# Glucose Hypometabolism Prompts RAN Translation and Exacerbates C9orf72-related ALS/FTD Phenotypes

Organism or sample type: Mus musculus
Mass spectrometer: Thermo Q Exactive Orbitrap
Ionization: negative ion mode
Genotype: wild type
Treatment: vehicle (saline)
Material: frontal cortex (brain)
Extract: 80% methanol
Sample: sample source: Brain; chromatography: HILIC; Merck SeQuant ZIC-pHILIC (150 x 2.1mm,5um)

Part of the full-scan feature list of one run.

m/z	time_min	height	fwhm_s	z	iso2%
125.900	0.45	2.3e4	30	-	-
135.031	0.52	3.7e4	27	-	-
135.031	0.70	3.5e4	14	-	-
128.031	0.77	2.7e4	12	-	-
127.004	0.82	5.0e4	37	-	-
112.015	0.82	2.6e4	198	-	-
125.900	0.84	2.6e4	21	-	-
125.900	1.09	2.5e4	6	-	-
125.900	1.16	2.5e4	8	-	-
135.031	1.23	4.1e4	32	-	-
125.900	1.32	3.0e4	25	-	-
128.030	1.41	3.8e4	37	-	-
128.074	1.64	2.4e4	55	-	-
125.900	1.73	2.7e4	12	-	-
119.030	1.76	2.7e4	92	-	-
128.030	1.94	3.8e4	27	-	-
313.078	1.94	2.8e4	17	-	-
434.265	1.96	1.8e5	14	1	-
127.004	1.98	4.7e4	13	-	-
374.244	2.00	1.4e5	14	1	-
125.900	2.00	3.0e4	17	-	-
298.943	2.00	2.5e4	9	-	-
170.833	2.02	2.5e5	33	-	-
168.836	2.02	1.6e5	33	-	-
376.969	2.02	2.9e4	13	-	-
445.199	2.04	3.3e4	14	-	-
128.031	2.04	2.5e4	9	-	-
239.059	2.06	9.3e4	18	-	-
128.030	2.06	3.6e4	50	-	-
282.948	2.06	2.4e4	9	-	-
425.275	2.06	2.2e4	13	-	-
172.830	2.09	1.3e5	30	-	-
211.134	2.09	3.4e4	22	-	-
369.980	2.09	2.9e4	9	-	-
223.134	2.09	2.8e4	14	-	-
197.852	2.11	2.5e4	34	-	-
174.829	2.13	5.5e4	30	-	-
223.028	2.13	2.3e4	16	-	-
367.233	2.15	3.5e4	12	-	-
239.129	2.19	2.8e5	12	1	-
195.139	2.19	2.6e4	13	-	-
274.979	2.22	1.6e5	8	-	-
165.041	2.22	8.1e4	13	-	-
225.062	2.22	5.0e4	12	-	-
233.046	2.24	1.4e5	9	-	-
125.900	2.24	3.2e4	12	-	-
236.096	2.26	2.4e4	9	-	-
297.147	2.28	5.8e4	10	-	-
383.228	2.28	4.3e4	12	-	-
166.018	2.28	3.2e4	12	-	-
293.176	2.30	1.3e5	12	1	-
125.900	2.32	2.4e4	8	-	-
201.149	2.37	4.1e4	12	-	-
301.071	2.37	2.8e4	12	-	-
244.137	2.37	2.3e4	9	-	-
255.010	2.43	9.7e4	11	-	-
187.134	2.46	5.5e4	15	-	-
215.129	2.48	3.2e4	25	-	-
162.982	2.50	1.2e5	8	-	-
118.992	2.50	4.9e4	8	-	-
227.041	2.52	2.6e4	9	-	-
217.144	2.52	2.5e4	16	-	-
351.217	2.55	7.5e4	13	1	-
229.144	2.55	5.0e4	13	-	-
213.149	2.55	2.9e4	20	-	-
157.123	2.57	3.6e5	20	1	-
199.134	2.57	3.0e4	36	-	-
321.044	2.57	2.6e4	13	-	-
173.118	2.59	1.7e5	9	1	-
144.045	2.59	6.9e4	11	-	-
150.056	2.59	5.6e4	17	-	-
199.007	2.61	2.5e4	9	-	-
148.061	2.63	3.5e4	9	-	-
136.017	2.63	2.8e4	12	-	-
128.074	2.63	2.2e4	56	-	-
329.190	2.66	7.9e4	12	1	-
201.113	2.70	5.5e4	21	-	-
221.082	2.70	3.1e4	11	-	-
195.066	2.70	2.8e4	13	-	-
203.129	2.75	2.9e4	20	-	-
122.061	2.77	4.6e4	12	-	-
181.050	2.79	3.1e4	12	-	-
159.102	2.81	1.4e5	13	1	-
136.040	2.81	1.3e5	13	1	-
108.045	2.81	8.6e4	15	-	-
277.122	2.81	7.4e4	9	-	-
127.004	2.81	4.1e4	20	-	-
315.174	2.81	3.0e4	9	-	-
187.007	2.83	1.9e5	7	1	-
213.026	2.83	6.3e4	9	-	-
136.077	2.83	2.4e4	11	-	-
149.001	2.86	9.4e4	8	-	-
125.900	2.86	3.3e4	37	-	-
242.007	2.86	3.1e4	9	-	-
163.076	2.86	2.9e4	7	-	-
214.988	2.86	2.8e4	7	-	-
353.233	2.88	5.3e4	8	-	-
185.118	2.88	5.3e4	19	-	-
303.138	2.88	4.3e4	7	-	-
227.129	2.88	2.5e4	25	-	-
